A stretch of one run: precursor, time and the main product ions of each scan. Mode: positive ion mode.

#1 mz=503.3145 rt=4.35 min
81.070 10
86.099 10
116.005 9
118.095 9
156.101 9
173.082 8
173.135 11
248.935 14
342.123 8
347.040 9
408.985 9
430.976 9
467.213 19
468.452 13
471.191 9
500.401 9
501.252 12
503.321 100

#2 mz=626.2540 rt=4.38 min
145.024 3
147.045 6
245.928 4
246.921 10
265.945 5
267.938 4
277.233 3
289.951 3
414.319 3
475.993 3
478.993 5
540.016 5
541.016 9
622.026 12
622.948 6
623.031 100
623.915 4
624.034 22

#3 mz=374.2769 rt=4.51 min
147.119 8
157.100 7
159.118 8
171.118 5
185.133 5
199.147 6
213.165 10
214.171 5
227.180 6
239.184 8
245.154 8
247.172 6
254.207 7
337.253 8
355.225 10
355.263 100
356.268 49
357.270 5

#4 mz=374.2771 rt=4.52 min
145.102 9
147.118 5
159.114 5
171.120 4
185.131 4
199.147 4
201.163 4
209.132 4
213.161 4
239.180 10
245.155 11
254.205 7
273.187 5
337.254 6
355.264 100
356.266 29
357.272 8
374.278 11

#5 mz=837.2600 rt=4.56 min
136.078 10
191.033 8
201.096 9
272.116 9
316.202 8
344.849 8
365.119 17
426.261 9
440.978 8
489.795 8
498.667 10
508.211 11
635.239 13
680.300 8
691.893 10
714.874 8
834.318 9
837.259 100

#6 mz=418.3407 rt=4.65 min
131.091 12
145.099 13
159.116 18
173.131 28
213.159 12
215.187 11
227.182 13
253.206 12
254.201 10
255.214 12
273.221 11
287.237 13
299.236 18
381.314 100
382.319 23
399.331 53
400.332 27
416.353 20

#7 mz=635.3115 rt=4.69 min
180.099 20
212.060 8
216.055 9
224.055 20
238.071 9
242.074 12
337.099 11
343.136 10
349.146 30
367.154 62
368.162 14
385.163 8
449.212 9
456.150 9
456.214 15
551.199 11
573.235 10
635.311 100

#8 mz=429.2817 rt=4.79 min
99.062 77
109.110 95
119.080 70
158.105 70
184.959 70
193.044 75
209.047 77
214.899 67
215.024 67
242.089 70
265.175 73
288.112 70
300.325 65
373.662 75
387.235 100
388.241 73
417.864 88
427.184 67

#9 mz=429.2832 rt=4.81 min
78.023 8
95.084 9
107.080 10
144.094 8
162.081 7
181.063 7
192.077 9
195.110 9
220.924 7
265.958 7
267.166 8
305.954 8
349.306 13
353.050 9
381.027 8
413.300 30
414.301 9
429.281 100

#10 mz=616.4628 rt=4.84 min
117.092 37
229.926 23
244.927 24
245.938 50
246.923 50
247.933 43
267.946 22
289.939 30
309.949 30
315.169 30
331.953 57
333.953 29
393.973 30
455.983 26
540.009 84
558.027 26
599.429 32
616.471 100

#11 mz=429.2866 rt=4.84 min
121.042 12
121.100 12
133.107 10
147.075 10
168.089 10
189.118 11
191.939 9
199.135 10
239.181 9
299.155 9
331.226 11
391.770 10
393.090 13
407.173 10
408.709 9
413.302 23
427.234 11
429.281 100

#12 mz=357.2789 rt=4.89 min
86.097 5
119.085 7
133.102 10
135.105 6
145.123 5
147.120 8
159.116 7
161.132 6
163.146 7
173.134 7
175.149 5
189.166 6
211.145 5
215.178 6
247.175 9
261.179 8
355.267 9
357.278 100

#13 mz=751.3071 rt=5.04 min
136.923 3
141.072 3
218.986 3
226.078 3
226.154 3
271.340 3
286.958 3
315.815 3
335.238 3
337.109 12
378.347 3
404.987 3
437.197 100
438.143 3
438.202 39
462.115 4
478.948 3
529.960 3

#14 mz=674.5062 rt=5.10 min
175.136 33
197.031 17
256.981 15
304.980 17
315.851 17
316.998 14
326.295 14
350.271 18
365.079 18
366.141 14
368.104 16
423.376 19
495.751 15
529.004 14
657.478 17
658.480 19
672.375 18
674.514 100

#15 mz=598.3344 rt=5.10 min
162.056 41
162.114 11
166.085 21
171.119 11
180.100 18
181.105 16
208.057 55
296.843 12
305.184 11
341.301 19
345.186 20
346.183 34
355.272 18
397.328 11
427.296 10
470.261 60
595.352 100
596.353 65

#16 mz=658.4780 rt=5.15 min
104.046 10
117.090 100
118.094 10
174.945 9
175.133 70
191.016 9
233.177 38
234.174 11
280.136 10
298.114 10
323.393 11
357.808 12
390.818 12
465.333 15
596.301 12
613.311 10
621.066 10
658.480 12

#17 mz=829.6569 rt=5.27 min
137.130 5
190.176 5
201.163 5
215.181 6
229.195 6
312.283 6
337.248 6
357.281 100
358.280 24
365.320 17
373.277 7
375.290 14
383.328 40
384.333 19
401.341 20
517.313 6
664.985 5
812.659 7

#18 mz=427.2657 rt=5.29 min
123.120 3
154.821 3
155.015 4
211.135 3
211.205 9
216.071 6
229.217 3
254.248 7
263.321 3
285.243 100
286.247 23
287.246 7
365.206 11
366.212 5
408.250 21
409.259 3
425.116 3
427.266 18

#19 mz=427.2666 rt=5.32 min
83.088 3
155.014 4
173.150 3
198.052 6
216.075 3
217.072 3
254.252 12
255.248 6
271.201 3
285.171 3
285.243 100
286.246 14
365.210 9
366.212 3
408.250 12
409.262 7
411.350 5
427.265 9

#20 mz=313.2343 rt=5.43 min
85.067 6
99.078 5
105.044 6
111.071 8
126.014 6
131.087 7
149.039 8
149.060 100
150.064 12
157.018 7
209.134 6
232.853 6
253.171 9
268.256 8
271.984 6
281.084 10
296.198 6
313.234 62

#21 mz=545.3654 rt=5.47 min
98.984 4
122.049 7
158.079 5
162.108 12
163.072 5
166.795 5
167.074 4
182.030 6
185.992 7
211.100 6
292.119 5
339.147 4
347.094 4
366.214 5
461.169 5
504.418 5
543.318 5
545.366 100

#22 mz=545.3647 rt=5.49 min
115.963 6
123.081 7
156.077 5
162.112 23
184.003 5
226.119 5
261.023 5
287.146 5
288.015 5
298.120 5
342.995 5
415.033 5
463.212 5
488.273 10
497.131 5
503.129 5
526.716 6
545.366 100

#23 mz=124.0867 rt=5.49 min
91.055 5
124.087 100

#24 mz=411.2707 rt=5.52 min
99.994 8
109.100 6
113.099 6
133.064 17
136.933 6
155.009 23
198.051 7
236.920 7
238.253 100
239.260 7
256.260 15
350.167 7
362.275 7
378.276 7
392.208 7
392.260 17
403.730 6
411.268 56

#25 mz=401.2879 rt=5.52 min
93.069 5
109.066 5
133.060 7
161.134 5
193.004 5
199.152 9
201.164 5
226.947 6
232.949 5
253.203 6
255.198 5
268.227 6
349.009 6
354.977 5
383.331 17
399.268 5
399.309 9
401.289 100

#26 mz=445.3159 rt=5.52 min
84.042 9
85.029 8
123.080 8
131.054 8
145.053 8
191.104 8
210.959 8
239.102 9
291.251 9
364.110 16
369.118 10
404.031 9
430.299 10
435.026 8
443.275 11
443.336 12
443.708 8
445.312 100

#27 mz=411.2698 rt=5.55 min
155.011 8
169.092 6
198.057 12
234.160 5
238.253 100
239.260 19
246.984 5
256.268 24
269.249 7
302.051 5
349.196 5
363.195 5
367.223 9
382.035 7
391.346 5
392.261 5
409.190 6
411.270 43

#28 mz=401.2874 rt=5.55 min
125.042 6
127.044 6
159.004 6
165.078 6
183.150 7
197.055 5
214.045 7
239.263 5
246.908 6
264.104 5
313.919 6
336.024 6
337.106 6
343.908 7
399.136 6
399.276 5
399.306 16
401.288 100

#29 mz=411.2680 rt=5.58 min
84.079 11
148.002 9
155.009 11
172.957 8
198.062 14
238.253 100
239.232 9
239.260 17
256.268 51
284.138 8
336.234 9
367.225 20
368.233 12
392.252 36
408.881 9
409.002 8
409.205 14
411.270 43

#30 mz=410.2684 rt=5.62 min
84.076 4
98.988 4
133.065 5
142.032 9
155.004 4
171.102 5
176.061 4
187.038 5
198.055 6
238.255 31
239.255 15
245.048 4
256.268 14
337.218 4
367.232 6
392.258 7
393.254 6
410.269 100

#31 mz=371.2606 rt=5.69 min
86.094 9
101.063 9
106.052 10
118.049 10
121.105 28
147.122 10
148.122 8
157.103 11
173.128 10
175.107 8
237.187 12
263.082 10
292.126 9
295.211 11
313.220 8
352.276 8
353.291 13
371.261 100

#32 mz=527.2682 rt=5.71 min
98.987 5
119.087 6
142.027 14
142.939 100
143.034 8
155.011 6
155.152 7
160.954 21
341.303 11
364.890 6
427.217 5
467.043 5
492.864 6
502.501 5
509.109 7
509.308 8
514.326 8
525.291 8

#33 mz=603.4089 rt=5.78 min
140.071 13
155.009 14
194.988 12
341.308 76
342.325 23
348.893 14
516.299 12
539.275 29
540.267 14
546.215 13
557.289 22
558.284 17
583.034 12
583.330 14
584.330 13
585.287 14
600.330 15
603.411 100

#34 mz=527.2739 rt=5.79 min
98.063 5
125.032 5
140.066 6
142.937 100
144.936 7
153.127 6
160.950 7
166.098 5
184.071 15
188.020 5
209.161 5
220.049 5
341.307 9
342.314 6
402.276 6
431.194 6
508.399 5
524.329 7

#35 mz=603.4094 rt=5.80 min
87.084 11
204.112 9
213.972 16
261.154 8
265.255 14
324.134 10
341.310 55
416.284 11
421.230 8
433.231 15
476.271 8
521.257 11
539.266 13
556.309 8
557.275 26
558.279 9
601.366 10
603.410 100

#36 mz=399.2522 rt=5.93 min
85.028 16
100.114 10
101.095 11
120.088 13
121.062 11
163.071 9
179.965 9
199.075 59
213.167 11
265.091 9
299.161 89
300.167 10
303.723 9
326.671 12
366.282 11
385.040 10
397.296 57
399.255 100

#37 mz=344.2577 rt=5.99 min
81.067 6
93.073 7
143.086 5
150.072 4
163.080 45
165.162 5
167.151 7
171.139 8
176.044 5
191.106 6
198.977 6
199.114 5
265.277 7
291.198 7
309.275 9
315.142 13
329.203 5
344.259 100

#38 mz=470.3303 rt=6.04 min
85.030 6
111.043 6
127.016 7
130.051 6
131.095 9
154.942 7
171.122 8
177.166 10
185.984 7
198.996 7
201.078 6
215.191 6
327.289 18
343.224 8
468.242 6
468.311 31
468.373 7
470.330 100

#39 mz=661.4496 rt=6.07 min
139.072 8
233.941 7
270.187 8
274.046 7
275.162 7
282.287 7
369.661 10
373.165 7
428.702 8
463.225 8
477.247 7
542.378 7
619.412 7
642.396 11
658.527 7
658.812 8
659.380 9
661.452 100

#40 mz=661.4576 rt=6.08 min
117.093 9
140.068 9
209.133 9
218.971 10
274.152 8
276.927 8
299.255 8
299.274 9
369.277 8
433.236 12
437.200 8
453.298 9
471.340 8
473.767 11
592.029 8
619.539 9
650.577 9
661.450 100

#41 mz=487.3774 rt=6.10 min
119.081 8
136.931 9
145.095 8
162.116 28
163.015 9
190.967 8
208.061 8
279.232 8
427.709 9
434.186 9
467.268 9
468.348 8
470.345 10
478.024 11
479.214 10
485.284 26
485.327 12
487.372 100

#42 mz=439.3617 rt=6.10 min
95.088 12
99.074 12
109.105 14
111.082 13
130.089 13
135.120 16
216.072 13
266.281 13
268.261 14
299.261 100
364.268 14
379.212 19
380.234 14
421.345 18
437.254 20
437.294 21
437.370 13
439.363 53

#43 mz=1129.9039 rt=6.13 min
149.133 4
163.149 3
177.165 3
195.139 5
209.155 3
245.229 3
249.187 5
263.202 3
323.274 5
341.286 11
359.297 100
360.300 26
361.303 3
735.595 7
736.598 4
753.606 32
754.609 16
755.613 6

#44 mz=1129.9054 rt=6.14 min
149.133 4
163.149 4
195.139 5
209.155 3
245.229 3
249.186 3
263.203 4
323.275 6
341.286 11
342.289 3
359.297 100
360.300 26
361.303 4
735.596 8
736.598 4
753.607 31
754.611 16
755.612 5

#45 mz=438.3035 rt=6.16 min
95.088 11
165.090 8
191.181 9
266.290 60
267.290 19
283.129 9
299.227 8
299.260 28
307.162 10
362.249 14
377.226 9
397.251 8
406.300 8
422.270 9
433.258 15
435.355 11
436.284 28
438.300 100

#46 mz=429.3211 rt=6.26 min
106.044 12
110.005 10
148.076 12
149.096 10
151.075 21
163.074 12
191.111 23
196.145 9
227.187 10
280.153 10
326.268 33
327.271 13
379.150 11
410.324 10
413.306 27
427.243 12
427.307 17
429.315 100

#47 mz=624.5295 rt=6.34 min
323.258 100
324.261 19
325.264 2
622.033 19

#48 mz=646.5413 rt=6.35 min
324.289 7
345.241 25
346.275 100
347.277 21
348.278 2

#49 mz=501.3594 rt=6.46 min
91.054 7
117.065 7
174.059 6
186.074 7
207.053 7
221.023 6
314.277 14
329.899 8
436.045 6
443.253 7
459.250 14
462.280 8
470.412 9
474.894 7
480.855 6
499.261 16
499.337 16
501.356 100

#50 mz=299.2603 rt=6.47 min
81.071 13
83.087 12
95.087 11
97.102 12
107.085 4
109.101 5
111.118 12
123.118 13
141.129 34
161.134 4
163.150 4
179.180 5
245.228 11
253.254 26
263.239 20
264.245 4
281.250 17
299.261 100

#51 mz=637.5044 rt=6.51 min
100.941 5
137.133 6
268.038 6
317.210 6
321.242 100
322.249 21
323.251 11
337.105 57
337.237 6
338.115 17
339.252 6
343.153 6
343.223 32
355.219 25
356.220 6
373.200 8
373.227 19
635.470 10

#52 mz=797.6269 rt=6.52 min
123.137 13
337.109 32
339.252 100
340.256 28
355.218 13
355.266 20
480.784 10
481.365 49
482.369 15
484.240 10
500.321 10
502.300 15
539.546 13
747.488 13
781.553 11
793.510 51
794.506 38
795.546 24

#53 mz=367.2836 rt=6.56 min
87.047 7
109.098 7
143.095 12
161.099 6
184.948 8
195.971 6
220.015 7
234.962 5
245.022 9
276.045 11
323.197 6
350.198 7
358.236 6
365.078 5
365.143 100
367.284 97

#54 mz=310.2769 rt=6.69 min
110.061 6
126.029 4
172.021 5
181.074 4
181.102 3
193.120 4
202.102 4
240.138 3
250.261 5
257.882 3
265.168 4
278.142 4
278.209 7
278.250 100
279.255 30
282.288 3
294.314 3
303.180 3

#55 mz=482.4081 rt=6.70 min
89.062 28
104.111 24
135.115 11
155.012 13
184.075 17
283.179 100
310.308 14
337.103 25
339.291 33
341.316 20
443.237 11
443.274 12
465.384 21
466.383 11
479.312 18
479.363 12
480.334 38
482.404 20

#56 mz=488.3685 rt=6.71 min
98.987 5
111.047 5
120.967 10
125.126 7
131.080 5
162.118 7
174.062 6
256.275 6
276.019 7
303.211 5
309.301 6
314.286 9
347.181 8
443.259 12
444.225 6
473.266 8
486.295 41
488.367 100

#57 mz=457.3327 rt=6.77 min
83.088 5
85.028 4
146.072 5
216.184 4
282.284 6
313.276 23
314.208 5
314.283 12
315.279 5
380.303 4
417.242 7
437.285 7
442.341 4
454.301 4
455.246 6
455.304 6
455.367 4
457.335 100

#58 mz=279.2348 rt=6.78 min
81.071 36
95.088 32
109.102 32
119.087 8
121.103 5
123.119 24
137.137 4
151.155 6
161.120 5
163.109 4
195.141 8
200.903 4
209.154 6
216.175 5
219.204 8
238.166 4
261.221 7
279.234 100

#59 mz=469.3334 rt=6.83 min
109.109 5
147.040 5
153.136 5
208.029 5
216.068 7
247.041 6
295.155 8
297.304 5
313.280 6
323.250 11
327.293 18
328.298 6
331.214 5
369.279 16
422.298 6
466.333 10
467.291 5
469.334 100

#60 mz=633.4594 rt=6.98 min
185.074 6
193.119 6
273.110 7
280.029 6
320.215 6
332.128 7
437.214 9
437.246 7
443.219 6
447.300 8
457.272 8
607.199 7
612.356 9
613.437 6
617.280 6
630.330 6
631.382 13
633.461 100

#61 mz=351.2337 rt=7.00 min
95.084 8
172.090 10
173.133 9
184.110 11
184.207 8
185.156 7
195.120 8
207.178 8
219.982 9
245.167 13
247.166 12
301.178 11
311.143 10
316.282 11
333.292 13
349.209 13
349.269 13
351.233 100

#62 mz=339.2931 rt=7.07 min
79.056 6
81.069 4
83.086 6
107.087 3
121.098 3
123.114 2
132.880 2
135.120 3
139.110 3
149.134 4
179.058 2
247.243 2
335.866 2
337.108 100
337.244 3
337.280 5
339.293 78

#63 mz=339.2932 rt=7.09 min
83.088 5
95.064 2
95.089 4
109.101 4
111.102 2
147.092 2
151.119 2
292.269 3
337.107 100
337.204 3
339.293 42

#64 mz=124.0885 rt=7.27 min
83.063 2
84.045 1
107.065 1
122.098 1
124.089 100

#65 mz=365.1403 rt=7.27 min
90.978 9
91.038 7
103.024 9
127.059 7
133.098 5
161.115 10
226.949 8
237.004 7
243.097 6
264.121 7
284.191 6
303.133 8
305.121 8
308.164 6
315.286 8
329.175 7
345.247 8
365.141 100

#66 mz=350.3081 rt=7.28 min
98.984 5
105.064 3
151.099 7
172.116 3
178.097 5
211.054 4
232.068 3
239.096 5
266.114 3
285.089 3
290.166 4
302.288 10
331.094 4
348.264 12
350.309 100

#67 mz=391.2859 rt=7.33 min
123.079 4
154.076 4
166.089 3
179.976 5
239.249 6
255.130 3
284.154 3
303.234 5
305.175 4
335.257 3
345.208 3
347.205 6
347.314 3
371.770 4
389.194 5
389.273 10
389.305 7
391.290 100

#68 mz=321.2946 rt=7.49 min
83.086 6
99.082 5
121.078 4
136.111 3
139.089 8
152.088 5
155.957 5
174.129 7
218.096 6
251.198 4
265.086 3
303.278 11
304.295 8
319.175 18
321.293 100

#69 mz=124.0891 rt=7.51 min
84.043 1
124.089 100

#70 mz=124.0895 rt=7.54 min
83.056 1
84.047 1
107.062 1
116.974 2
124.089 100

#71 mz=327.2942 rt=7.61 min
81.072 12
83.089 9
97.103 10
109.103 5
111.119 6
123.119 9
125.134 7
137.093 5
141.131 16
151.111 5
253.254 10
263.243 12
264.249 4
281.249 14
299.262 100
300.269 12
311.300 5
327.293 12

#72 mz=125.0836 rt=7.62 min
83.062 100
84.046 88
84.083 65
107.065 56

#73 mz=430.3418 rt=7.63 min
101.061 9
120.082 61
121.086 8
141.056 7
149.062 19
161.014 8
166.063 7
166.089 100
167.091 6
198.995 10
226.958 8
244.141 7
363.109 6
387.253 8
427.299 9
428.324 16
428.383 13
430.347 26

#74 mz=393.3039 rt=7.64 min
132.105 4
164.083 2
175.158 1
177.214 2
211.090 1
229.205 2
249.080 2
277.886 2
291.162 2
305.250 3
327.230 3
335.168 1
338.116 2
342.280 2
353.289 2
391.224 2
391.325 23
393.304 100

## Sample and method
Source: Homo sapiens
Acquired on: impact
Time: day 12
Material: feces
Extract: ethanol-water (9:1)
Clinical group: healthy
Method: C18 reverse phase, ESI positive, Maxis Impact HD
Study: Malawi Legume Study
MassIVE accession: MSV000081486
